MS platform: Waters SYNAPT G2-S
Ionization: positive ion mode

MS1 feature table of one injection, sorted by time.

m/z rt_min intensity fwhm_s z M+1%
709.036 14.74 4.0e2 1 - -
608.031 14.75 3.7e2 1 - -
505.023 14.75 4.4e2 1 - -
609.026 14.78 5.1e2 9 - -
660.029 14.78 5.0e2 3 - -
332.313 14.79 5.2e2 5 - -
1037.023 14.79 4.6e2 1 - -
714.028 14.83 5.6e2 5 - -
442.041 14.83 4.2e2 3 - -
715.027 14.84 6.1e2 4 - -
1196.027 14.85 4.1e2 2 - -
554.029 14.87 6.9e2 8 - -
1194.011 14.87 4.1e2 2 - -
340.029 14.88 6.3e2 2 - -
717.026 14.89 3.6e2 3 - -
442.034 14.90 5.4e2 2 - -
393.030 14.90 5.2e2 3 - -
607.034 14.90 5.9e2 3 - -
662.026 14.90 5.3e2 3 - -
606.031 14.91 4.8e2 1 - -
332.314 14.93 5.9e2 3 - -
603.035 14.93 4.6e2 2 - -
1194.026 14.94 4.5e2 3 - -
1196.034 14.95 4.9e2 1 - -
717.025 14.95 4.2e2 2 - -
712.037 14.96 3.7e2 2 - -
554.030 14.98 5.2e2 2 - -
552.035 14.98 4.1e2 2 - -
711.030 14.98 5.7e2 2 - -
896.365 14.98 4.5e2 2 - -
1190.031 14.99 3.9e2 2 - -
495.038 14.99 6.5e2 4 - -
1192.036 14.99 5.7e2 2 - -
662.028 15.00 3.6e2 4 - -
338.031 15.02 6.0e2 3 - -
1198.024 15.02 5.7e2 1 - -
713.034 15.05 5.6e2 2 - -
716.026 15.06 3.7e2 1 - -
715.027 15.07 6.8e2 3 - -
332.312 15.08 4.6e2 8 - -
